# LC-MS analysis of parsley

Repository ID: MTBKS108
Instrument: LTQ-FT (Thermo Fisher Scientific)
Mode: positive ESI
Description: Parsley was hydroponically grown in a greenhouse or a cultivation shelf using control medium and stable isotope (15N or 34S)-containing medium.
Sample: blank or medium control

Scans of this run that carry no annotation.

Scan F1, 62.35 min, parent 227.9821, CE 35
210.1916;0.38 209.1022;1.00 208.1827;0.07 186.8945;0.71 181.2052;0.09 163.0784;0.03

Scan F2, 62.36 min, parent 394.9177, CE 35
377.2764;1.00 370.2822;0.03

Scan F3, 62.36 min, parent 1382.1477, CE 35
1371.4689;1.00 1364.3506;0.17 1319.6292;0.24

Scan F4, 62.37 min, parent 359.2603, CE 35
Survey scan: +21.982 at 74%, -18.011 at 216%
341.4019;1.00 323.1797;0.22 318.2016;0.04 313.3670;0.04 296.1986;0.04 251.2338;0.06 148.8679;0.03

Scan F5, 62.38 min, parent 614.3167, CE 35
605.0675;0.27 596.4948;0.74 595.7700;1.00 591.0687;0.35 586.7545;0.24 566.3884;0.28 558.9417;0.46 505.9759;0.26 370.8142;0.43 332.1010;0.44

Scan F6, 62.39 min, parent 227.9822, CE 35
211.1592;0.05 210.0977;0.29 209.1173;1.00 186.8669;0.56

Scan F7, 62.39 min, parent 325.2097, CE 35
307.2935;0.12 269.2631;1.00 268.1846;0.82 213.1018;0.05

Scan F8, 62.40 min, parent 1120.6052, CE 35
1103.3765;0.54 1094.3219;1.00 1085.3636;0.61 1074.9124;0.65 890.0896;0.32

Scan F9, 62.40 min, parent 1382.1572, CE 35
1363.2845;0.24 1304.4045;1.00 1177.4460;0.58

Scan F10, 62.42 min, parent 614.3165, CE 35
605.0220;0.54 597.3221;0.33 596.4017;0.87 595.1386;0.30 585.7692;0.27 579.0167;0.20 568.5154;1.00 558.6166;0.24 556.8423;0.21 529.3504;0.20

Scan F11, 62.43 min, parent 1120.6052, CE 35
1110.7751;0.23 1102.0321;0.85 1081.3091;0.75 1074.2924;0.62 1062.3542;1.00 988.2363;0.24 886.6377;0.84

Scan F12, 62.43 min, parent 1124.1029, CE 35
1115.2703;1.00 1109.4476;0.53 1073.6750;0.77 1049.6409;0.31 1015.5906;0.58 992.1189;0.32 892.3805;0.71 891.4264;0.51 778.1447;0.40 462.9275;0.75

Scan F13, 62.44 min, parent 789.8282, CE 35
771.6770;1.00 764.0172;0.36 753.4716;0.69 751.9749;0.34 743.2281;0.60 731.6671;0.30 712.9024;0.46 708.6265;0.35 606.1067;0.39 371.2435;0.33

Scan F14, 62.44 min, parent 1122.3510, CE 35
1032.7036;0.11 991.1528;0.37 990.2083;1.00 891.0709;0.14 890.0886;0.48 878.2076;0.42 777.9699;0.25 766.1579;0.09 666.0682;0.09 555.2506;0.07

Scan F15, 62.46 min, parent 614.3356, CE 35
606.5866;0.35 605.3226;0.35 596.7222;0.36 595.7446;1.00 586.4493;0.29 577.9810;0.23 570.7783;0.65 569.0572;0.51 509.3701;0.67 371.3290;0.32

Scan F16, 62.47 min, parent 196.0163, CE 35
187.0474;0.03 178.0431;0.11 176.9386;0.11 154.9321;0.96 152.0371;0.06 151.1494;0.07 139.0156;0.14 138.0911;1.00 136.0139;0.04 134.9305;0.04

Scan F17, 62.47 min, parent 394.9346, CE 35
379.7560;0.04 377.3258;1.00 376.2637;0.21 366.7146;0.05 358.9362;0.10 354.1564;0.06 353.2384;0.05 349.2200;0.04 301.0424;0.05 227.0839;0.04

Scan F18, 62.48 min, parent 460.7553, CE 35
446.5375;0.10 443.8987;0.09 443.2730;0.39 442.4460;1.00 432.1374;0.09 418.7868;0.28 416.3617;0.09 415.2466;0.14 414.2063;0.30 397.4117;0.24

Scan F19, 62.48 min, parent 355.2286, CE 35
337.3598;1.00 331.6575;0.04 319.2936;0.05 313.8954;0.39 309.2983;0.04 267.0558;0.05 243.2314;0.04 239.3018;0.04

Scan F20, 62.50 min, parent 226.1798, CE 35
208.1054;1.00 180.1444;0.05

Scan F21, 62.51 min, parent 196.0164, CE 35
186.9559;0.06 177.9862;0.13 177.1017;0.09 172.9185;0.04 160.9839;0.06 154.8506;1.00 139.0962;0.12 138.0329;0.89 133.0603;0.04 111.0024;0.06

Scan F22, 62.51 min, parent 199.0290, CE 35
181.0376;0.20 157.9078;1.00 121.0953;0.21 111.0493;0.17 107.0923;0.19 97.0978;0.32 93.0275;0.13 82.9530;0.32 81.0376;0.13 69.0228;0.13

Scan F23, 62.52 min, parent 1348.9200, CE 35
1316.0994;1.00 1153.2852;0.50

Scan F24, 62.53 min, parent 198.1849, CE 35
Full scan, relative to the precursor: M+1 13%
181.0899;0.78 163.0132;0.62 120.9877;0.55 114.0806;0.40 107.0454;0.55 97.0797;1.00 93.0193;0.46 82.9937;0.87 81.0388;0.51 69.0493;0.52

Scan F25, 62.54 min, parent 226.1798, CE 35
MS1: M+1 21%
208.0954;1.00 180.1792;0.04

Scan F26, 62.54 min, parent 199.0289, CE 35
181.1194;0.22 157.9046;1.00 121.1071;0.23 111.0201;0.23 96.9935;0.38 94.9590;0.26 93.0599;0.24 82.9626;0.39 81.0223;0.23 68.9947;0.19

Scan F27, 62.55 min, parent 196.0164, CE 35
184.2173;0.10 178.1188;0.05 173.0273;0.06 154.9279;1.00 153.9275;0.06 151.9304;0.06 151.1545;0.07 139.0622;0.11 137.9955;0.63 135.1393;0.05

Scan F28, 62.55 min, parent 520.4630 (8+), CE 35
507.3945;0.29 503.1494;1.00 502.3169;0.82 501.1817;0.64 488.0137;0.25 484.8856;0.36 479.0070;0.54 474.0569;0.28 449.2123;0.25 325.3547;0.31

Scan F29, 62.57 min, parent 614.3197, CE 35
600.9785;0.20 596.3224;0.48 595.3999;1.00 583.6932;0.26 572.5536;0.33 569.9337;0.24 564.6192;0.30 509.5240;0.30 412.4695;0.18 374.3722;0.17

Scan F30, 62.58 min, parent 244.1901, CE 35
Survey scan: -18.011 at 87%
226.0968;1.00

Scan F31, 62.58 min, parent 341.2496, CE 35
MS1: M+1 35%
325.2962;1.00 307.2564;0.04

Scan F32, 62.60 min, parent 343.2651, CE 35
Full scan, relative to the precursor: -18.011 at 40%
325.2983;1.00 324.3508;0.12 307.3342;0.06

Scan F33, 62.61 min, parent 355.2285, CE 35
337.2592;1.00 336.3508;0.16 331.7889;0.05 326.3573;0.48 319.2210;0.04 313.7639;0.30 267.1454;0.06

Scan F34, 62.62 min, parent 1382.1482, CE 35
1353.4058;1.00 1310.7030;0.50 1286.7158;0.46 1262.4362;0.51

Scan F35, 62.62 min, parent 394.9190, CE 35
377.3147;1.00 371.0402;0.04 366.3401;0.04 358.7193;0.07 341.3185;0.04 335.3126;0.04 323.0316;0.04 321.3425;0.04 244.2062;0.04 149.1804;0.03

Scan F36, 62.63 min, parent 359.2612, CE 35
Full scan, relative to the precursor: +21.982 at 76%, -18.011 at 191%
342.1804;0.04 341.2795;1.00 329.2493;0.04 323.3220;0.12 317.6887;0.06 314.3722;0.06 313.0081;0.08 265.3002;0.05 164.8887;0.04

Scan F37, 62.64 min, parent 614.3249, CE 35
606.1780;0.19 597.4277;0.31 596.6393;1.00 595.6721;0.60 578.3934;0.21 572.4133;0.20 570.1800;0.27 510.4455;0.14 351.2684;0.19 294.9585;0.26

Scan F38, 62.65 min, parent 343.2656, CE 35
325.3100;1.00 307.2925;0.05

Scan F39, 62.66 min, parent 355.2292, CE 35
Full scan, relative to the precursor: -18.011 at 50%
337.2942;1.00 331.8203;0.04 319.2912;0.05 313.8799;0.35 267.0855;0.04 261.2400;0.04 243.2202;0.03

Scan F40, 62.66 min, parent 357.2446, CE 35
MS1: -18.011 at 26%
339.9749;0.04 339.2805;1.00 321.2958;0.08 315.9504;0.05 314.7083;0.04 245.1598;0.05

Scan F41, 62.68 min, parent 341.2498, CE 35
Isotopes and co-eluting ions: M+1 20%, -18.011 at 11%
322.7258;1.00 320.3896;0.09 312.3754;0.26 305.3285;0.21 247.2874;0.24 231.1893;0.11 175.0675;0.08 160.9957;0.15 147.1142;0.13 135.0318;0.17

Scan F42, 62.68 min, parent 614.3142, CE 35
612.5536;0.24 605.4503;0.33 598.9747;0.21 596.1177;1.00 590.0346;0.26 572.6972;0.29 559.0842;0.35 553.4912;0.21 533.2498;0.17 361.6762;0.22

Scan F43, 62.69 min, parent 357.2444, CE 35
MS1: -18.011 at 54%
339.3965;1.00 321.2893;0.14 315.8612;0.07 263.2674;0.06 245.1523;0.03

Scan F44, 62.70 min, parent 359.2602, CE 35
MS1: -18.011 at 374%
357.3156;0.04 350.7303;0.03 341.3892;1.00 323.3038;0.17 317.9580;0.10 315.1560;0.09 312.1747;0.05 291.2829;0.03 247.2864;0.04 171.1702;0.04

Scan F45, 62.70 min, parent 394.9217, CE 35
377.3000;1.00 376.4538;0.27 353.9994;0.05 337.2497;0.05 319.8950;0.04 312.7790;0.03 297.1800;0.03

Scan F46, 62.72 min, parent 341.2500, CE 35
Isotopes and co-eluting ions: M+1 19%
323.2368;1.00 312.3848;0.03 305.3133;0.05 247.2440;0.05 135.1322;0.04 121.0339;0.04

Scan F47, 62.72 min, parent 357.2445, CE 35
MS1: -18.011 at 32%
339.2999;1.00 321.3244;0.08 315.9313;0.09 245.2958;0.04

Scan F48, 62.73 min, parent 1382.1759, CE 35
1364.7729;1.00 1345.2620;1.00

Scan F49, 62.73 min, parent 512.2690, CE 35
495.1503;0.35 494.3918;1.00 493.3559;0.36 476.1830;0.23 475.5072;0.29 474.1771;0.23 466.1183;0.22 439.8735;0.21 438.1558;0.22 390.7411;0.21

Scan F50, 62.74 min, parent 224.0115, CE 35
209.0921;0.05 208.1649;0.15 207.0628;0.23 206.0366;0.09 205.0796;0.05 182.9756;1.00 177.1287;0.04 152.9804;0.12 152.0338;0.04

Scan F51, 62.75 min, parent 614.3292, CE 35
596.9001;0.20 596.2461;0.92 595.6093;1.00 591.8837;0.41 578.0303;0.18 568.1962;0.22 567.3216;0.17 517.9620;0.20 509.4247;0.27 477.5237;0.19

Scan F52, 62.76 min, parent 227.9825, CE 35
210.9136;0.06 210.0488;0.04 209.2088;0.12 207.1867;0.03 186.8804;1.00

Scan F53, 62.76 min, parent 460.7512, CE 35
446.4814;0.16 443.2210;0.93 442.4256;1.00 441.4781;0.16 424.4346;0.27 419.1198;0.57 415.6997;0.21 414.3548;0.34 413.6937;0.44 397.2345;0.18

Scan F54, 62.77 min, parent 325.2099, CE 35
307.2501;0.14 269.2444;1.00 268.1497;0.85 247.3128;0.03 213.1908;0.04 212.1241;0.03

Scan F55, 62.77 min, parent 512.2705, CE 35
495.4733;0.74 493.8010;1.00 479.7687;0.31 471.4380;0.29 469.7722;0.27 468.8965;0.54 467.9587;0.52 391.0068;0.30 294.2873;0.37 287.1162;0.28

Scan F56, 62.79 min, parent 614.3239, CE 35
608.4426;0.27 601.0472;0.23 597.7509;0.28 596.9520;0.70 596.1785;1.00 595.4232;0.48 577.7922;0.91 572.9442;0.53 567.5231;0.30 510.9367;0.29

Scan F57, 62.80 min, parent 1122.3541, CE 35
991.3567;0.28 990.6992;0.06 990.0590;1.00 970.3241;0.06 891.1053;0.07 890.2592;0.19 879.2350;0.09 878.2455;0.36 778.2243;0.12 765.9800;0.07

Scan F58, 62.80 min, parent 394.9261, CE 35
377.3041;1.00 376.3277;0.35 371.4459;0.04 349.2378;0.05 323.3852;0.04 222.9258;0.05 147.0080;0.04

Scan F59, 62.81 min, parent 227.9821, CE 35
209.8037;0.16 207.1247;0.06 186.9244;1.00

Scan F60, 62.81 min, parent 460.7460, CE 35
445.1910;0.35 443.2775;0.79 442.2893;1.00 424.4236;0.19 419.1934;0.57 415.0117;0.31 414.2076;0.31 397.2184;0.20 309.3224;0.27 289.2343;0.17
